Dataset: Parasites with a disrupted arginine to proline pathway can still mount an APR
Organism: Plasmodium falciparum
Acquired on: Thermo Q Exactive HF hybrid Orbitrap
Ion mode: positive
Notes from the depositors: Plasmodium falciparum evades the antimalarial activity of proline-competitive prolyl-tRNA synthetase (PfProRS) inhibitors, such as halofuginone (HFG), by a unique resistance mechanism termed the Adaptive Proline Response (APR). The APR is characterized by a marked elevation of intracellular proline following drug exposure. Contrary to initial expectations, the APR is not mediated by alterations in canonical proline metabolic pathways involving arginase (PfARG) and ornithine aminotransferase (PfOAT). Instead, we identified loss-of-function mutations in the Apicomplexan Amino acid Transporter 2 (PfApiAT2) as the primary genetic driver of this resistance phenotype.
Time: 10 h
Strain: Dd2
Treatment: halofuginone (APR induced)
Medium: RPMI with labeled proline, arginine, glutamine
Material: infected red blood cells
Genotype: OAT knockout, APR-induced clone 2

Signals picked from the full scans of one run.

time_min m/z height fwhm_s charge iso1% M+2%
2.24 196.170 2.6e6 2 - - -
2.26 158.027 8.7e5 3 - - -
2.27 196.170 2.5e6 2 - - -
2.29 158.027 1.0e6 2 - - -
2.29 100.076 3.0e6 3 - - -
2.30 207.159 4.6e5 10 - - -
2.31 196.170 2.8e6 2 - - -
2.32 100.076 3.0e6 3 - - -
2.32 196.170 3.0e6 7 - - -
2.34 158.027 8.7e5 2 - - -
2.34 119.086 3.4e5 2 - - -
2.38 119.086 3.8e5 3 - - -
2.38 701.618 3.3e5 7 - - -
2.39 100.076 2.9e6 2 - - -
2.39 460.269 5.6e5 11 1 27 -
2.39 433.241 3.5e5 9 - - -
2.45 125.084 3.3e5 26 - - -
2.46 196.170 3.1e6 2 - - -
2.46 195.088 2.7e6 4 - - -
2.46 102.128 2.2e6 1 - - -
2.48 265.003 1.5e6 6 - - -
2.48 102.128 2.3e6 1 - - -
2.49 125.091 1.6e6 1 - - -
2.49 102.128 2.7e6 6 - - -
2.49 153.077 1.0e6 17 1 6 -
2.50 125.090 1.9e6 15 - - -
2.50 74.096 9.8e5 11 - - -
2.50 102.128 2.4e6 2 - - -
2.51 183.078 5.5e5 2 1 7 -
2.51 448.233 3.4e5 3 1 32 -
2.51 186.222 1.7e6 3 - - -
2.51 301.118 1.6e6 5 1 16 -
2.51 199.181 1.4e6 2 1 12 -
2.51 681.649 9.5e5 2 1 46 11
2.51 333.144 9.0e5 7 1 20 -
2.51 172.170 7.1e5 2 1 12 -
2.51 315.133 4.6e5 2 1 16 -
2.52 158.027 8.1e5 4 - - -
2.52 328.321 4.5e5 2 1 21 -
2.52 326.305 3.5e5 2 1 20 -
2.52 214.180 1.1e6 2 1 11 -
2.52 300.289 8.8e5 2 1 20 -
2.52 377.170 4.6e5 3 1 20 -
2.52 207.159 3.1e6 2 1 10 6
2.52 196.170 2.9e6 1 - - -
2.52 226.180 2.8e6 2 1 12 1
2.52 244.191 2.3e6 2 1 14 -
2.52 199.189 1.7e6 3 1 5 -
2.52 224.186 4.7e5 2 1 11 -
2.52 200.165 4.6e5 3 1 13 -
2.54 279.093 1.1e6 3 1 19 -
2.54 196.170 3.1e6 6 - - -
2.54 201.233 1.1e6 4 - - -
2.54 212.165 4.2e5 3 1 13 -
2.57 201.233 1.0e6 2 1 14 -
2.57 172.133 4.9e5 3 - - -
2.57 265.003 1.1e6 3 - - -
2.59 100.076 3.0e6 3 - - -
2.61 102.128 2.1e6 4 - - -
2.61 158.027 7.2e5 2 - - -
2.62 265.003 9.7e5 2 - - -
2.62 102.091 4.6e5 7 1 5 -
2.63 199.189 5.1e5 2 - - -
2.63 155.107 4.3e5 9 - - -
2.64 158.027 7.8e5 2 - - -
2.64 100.076 3.2e6 4 - - -
2.64 172.133 1.6e6 7 - - -
2.67 186.222 3.0e6 10 - - -
2.67 196.170 3.0e6 3 - - -
2.67 102.128 1.9e6 11 - - -
2.67 74.096 1.1e6 18 1 5 -
2.67 201.233 7.0e5 21 - - -
2.68 158.027 8.8e5 2 - - -
2.69 186.222 2.9e6 2 - - -
2.70 100.076 3.1e6 4 - - -
2.70 196.170 2.9e6 2 - - -
2.70 158.027 8.2e5 1 - - -
2.72 195.088 1.8e6 2 - - -
2.72 199.189 5.5e5 3 - - -
2.73 186.222 3.1e6 2 1 14 -
2.73 196.170 3.0e6 2 - - -
2.74 171.149 1.1e6 1 - - -
2.74 170.118 4.1e5 8 - - -
2.74 172.133 7.0e5 1 - - -
2.75 100.076 3.1e6 3 - - -
2.75 196.170 2.8e6 1 1 1 -
2.75 195.088 2.0e6 2 - - -
2.75 652.153 1.7e6 13 1 36 27
2.75 697.210 1.1e6 13 1 40 27
2.75 158.027 9.0e5 3 - - -
2.75 614.180 7.8e5 13 - - -
2.75 667.184 4.9e5 13 - - -
2.76 171.149 8.2e5 6 - - -
2.77 196.170 2.9e6 2 - - -
2.77 125.090 1.7e6 1 - - -
2.77 674.134 3.2e5 13 - - -
2.78 195.088 2.0e6 5 - - -
2.79 100.076 3.0e6 2 - - -
2.79 651.145 7.4e5 13 - - -
2.80 158.027 9.0e5 4 - - -
